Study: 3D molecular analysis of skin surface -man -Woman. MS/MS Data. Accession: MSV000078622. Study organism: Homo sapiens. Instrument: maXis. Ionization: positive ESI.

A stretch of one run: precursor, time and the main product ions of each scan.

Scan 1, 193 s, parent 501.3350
mz: [114.1030, 175.0776, 261.1140, 281.1413, 285.1825, 293.9549, 307.1411, 325.0855, 329.1158, 339.2417, 413.2650, 487.7836, 498.8092, 499.1631]
intensity: [53, 58, 50, 46, 43, 54, 43, 46, 42, 59, 45, 62, 46, 100]

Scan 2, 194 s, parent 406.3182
mz: [169.9504, 188.0953, 213.9013, 247.1120, 254.1384, 265.1029, 309.0724, 315.0122, 333.1710, 339.0108, 375.1462, 395.2305, 395.7238, 403.7321]
intensity: [60, 44, 39, 47, 53, 51, 53, 45, 47, 39, 47, 39, 100, 59]

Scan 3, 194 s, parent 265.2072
mz: [97.1073, 133.9663, 135.0786, 186.8939, 189.0708, 189.1009, 207.1404, 218.1122, 222.0973, 230.1423, 238.0326, 247.2402, 249.1508, 263.1253]
intensity: [89, 63, 75, 75, 75, 55, 62, 68, 62, 57, 100, 62, 63, 74]

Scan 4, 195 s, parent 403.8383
mz: [122.0608, 188.1010, 211.1140, 228.9305, 232.1267, 241.1777, 251.0560, 311.0519, 313.1328, 320.1892, 394.9828, 395.2216, 395.7345, 396.2231]
intensity: [40, 38, 37, 42, 42, 47, 43, 38, 42, 49, 47, 100, 81, 38]

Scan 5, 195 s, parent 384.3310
mz: [133.0830, 199.1156, 208.1324, 210.9608, 221.1393, 230.1363, 243.1464, 249.2591, 265.1580, 270.0206, 325.0137, 335.1022, 340.2025, 382.1968]
intensity: [100, 40, 32, 36, 43, 34, 35, 29, 32, 39, 36, 30, 32, 28]

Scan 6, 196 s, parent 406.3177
mz: [137.0607, 163.1156, 225.1171, 225.1529, 289.8889, 305.1670, 315.0792, 321.1404, 322.9507, 357.9706, 389.3589, 391.2132, 395.2160, 395.7258]
intensity: [88, 96, 84, 98, 90, 98, 98, 100, 96, 84, 98, 86, 88, 96]

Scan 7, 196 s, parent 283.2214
mz: [128.1019, 211.0994, 221.0398, 225.0902, 238.0540, 239.1051, 243.0439, 247.1337, 247.2432, 248.2109, 252.0594, 260.1148, 266.0626, 281.1736]
intensity: [52, 46, 33, 52, 37, 47, 50, 43, 56, 50, 43, 39, 64, 100]

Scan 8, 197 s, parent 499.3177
mz: [123.0408, 131.1099, 181.0511, 265.0768, 282.9856, 305.0765, 314.0980, 336.0460, 343.1076, 351.2078, 361.8585, 442.1973, 497.1873, 497.2529]
intensity: [68, 70, 100, 91, 65, 77, 61, 72, 72, 62, 80, 65, 84, 88]

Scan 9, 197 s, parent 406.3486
mz: [109.0676, 155.0983, 177.1105, 264.9893, 265.1657, 282.1227, 309.1876, 342.1869, 344.1071, 357.0676, 365.2121, 374.6798, 383.2280, 384.2336]
intensity: [73, 78, 71, 75, 83, 89, 73, 95, 73, 75, 100, 95, 71, 100]

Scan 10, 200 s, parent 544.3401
mz: [121.0997, 125.0619, 158.9947, 181.0450, 185.0782, 199.0625, 337.1072, 345.1154, 415.1475, 450.2923, 480.4850, 498.5131, 501.5052, 508.3188]
intensity: [58, 49, 48, 100, 94, 62, 59, 60, 55, 53, 67, 65, 55, 49]

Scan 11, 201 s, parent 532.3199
mz: [123.0805, 179.9070, 195.9805, 292.1323, 302.8563, 320.9263, 327.1115, 348.1604, 349.1710, 364.0266, 403.0465, 445.2736, 450.1404, 477.0978]
intensity: [73, 77, 98, 75, 67, 92, 79, 73, 77, 100, 96, 73, 87, 90]

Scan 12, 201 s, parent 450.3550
mz: [136.0793, 219.1152, 233.0732, 241.1892, 255.0914, 271.0577, 271.1953, 284.0811, 327.1151, 433.1396, 439.2531, 439.7398, 448.2543, 448.4196]
intensity: [56, 50, 64, 64, 57, 66, 51, 55, 65, 52, 82, 64, 100, 69]
